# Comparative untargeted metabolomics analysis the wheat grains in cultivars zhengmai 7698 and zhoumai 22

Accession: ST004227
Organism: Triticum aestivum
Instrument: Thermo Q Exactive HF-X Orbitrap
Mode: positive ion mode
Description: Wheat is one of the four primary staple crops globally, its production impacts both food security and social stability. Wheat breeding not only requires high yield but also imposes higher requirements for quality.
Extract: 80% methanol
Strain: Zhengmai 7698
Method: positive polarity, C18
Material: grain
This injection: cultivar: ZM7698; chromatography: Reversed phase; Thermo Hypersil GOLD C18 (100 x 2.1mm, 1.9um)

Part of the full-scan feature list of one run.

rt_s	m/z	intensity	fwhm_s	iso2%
366	352.246	8.9e6	6	-
366	139.112	8.4e6	4	-
366	231.063	4.9e6	4	-
366	351.178	3.9e6	7	-
367	349.199	2.4e7	21	-
367	358.228	1.1e7	4	-
367	381.311	9.2e6	4	-
367	403.293	6.3e6	4	-
367	319.227	5.1e6	28	-
367	523.288	4.1e6	9	-
367	268.188	2.7e7	4	-
367	377.230	2.0e7	12	-
367	236.072	1.8e7	4	-
367	214.090	5.2e6	4	-
367	337.237	5.2e6	43	-
367	429.283	4.9e6	5	-
367	214.180	3.9e6	5	-
368	339.120	1.7e7	4	-
368	237.110	7.8e6	6	-
368	201.052	3.7e6	4	-
368	347.183	1.7e7	15	-
368	419.204	4.1e6	5	-
368	419.239	3.7e6	24	-
368	433.255	3.4e6	27	-
368	399.108	3.3e6	5	-
369	280.058	4.3e6	4	-
369	279.204	3.4e6	4	-
370	181.123	2.3e7	4	-
370	246.243	1.3e7	4	-
370	307.263	1.2e7	25	-
370	423.235	9.1e6	22	-
370	201.089	4.0e6	4	-
370	238.178	6.5e6	4	-
370	151.075	6.2e6	4	-
370	389.251	6.1e6	5	-
370	671.361	6.0e6	8	-
370	329.136	5.1e6	4	-
370	135.117	3.7e6	9	-
370	348.214	3.6e6	30	-
371	235.131	1.3e7	6	-
371	257.113	4.2e6	4	-
371	195.138	3.9e6	5	-
371	391.173	3.9e6	5	-
371	377.280	3.9e6	6	-
371	372.244	1.2e7	4	-
371	847.394	4.9e6	5	-
371	361.162	3.9e6	5	-
372	427.267	2.5e7	11	-
372	405.225	1.4e7	12	-
372	403.209	8.4e6	8	-
372	193.120	5.4e6	13	-
373	209.115	1.6e7	5	-
373	177.089	1.2e7	4	-
373	341.034	7.0e6	6	-
373	277.178	5.2e6	6	-
373	155.107	5.2e6	5	-
373	373.197	5.2e6	13	-
373	109.102	5.2e6	5	-
373	423.319	4.6e6	5	-
373	209.151	3.6e6	7	-
373	367.180	3.4e6	5	-
373	369.225	6.7e6	5	-
373	341.102	5.7e6	5	-
373	339.253	5.2e6	31	-
373	366.224	3.7e6	9	-
374	239.125	9.7e6	5	-
374	558.248	5.4e6	4	-
374	526.222	5.0e6	4	-
374	248.162	3.8e6	4	-
374	263.162	3.6e6	25	-
374	250.178	2.1e7	4	-
374	270.146	1.1e7	4	-
374	539.282	3.6e6	18	-
375	183.136	1.9e7	4	-
375	439.231	5.4e6	6	-
375	437.216	4.7e6	5	-
376	425.251	2.4e7	5	-
376	325.274	2.0e7	5	-
376	445.247	8.3e6	5	-
376	289.253	9.4e6	21	-
376	255.157	5.2e6	5	-
376	117.091	3.8e6	8	-
377	323.258	1.9e7	8	-
377	401.193	5.7e6	5	-
377	469.316	4.1e6	6	-
377	451.305	3.4e6	12	-
377	279.232	5.6e6	5	-
377	397.235	5.5e6	6	-
377	549.302	5.0e6	6	-
377	306.251	3.9e6	10	-
377	371.210	3.8e6	4	-
377	309.131	3.5e6	4	-
378	305.172	8.8e6	6	-
378	547.286	6.9e6	8	-
378	467.300	5.7e6	9	-
378	341.269	4.8e6	9	-
378	266.173	2.0e7	4	-
378	144.138	2.0e7	4	-
378	163.039	1.0e7	4	-
378	409.220	7.9e6	6	-
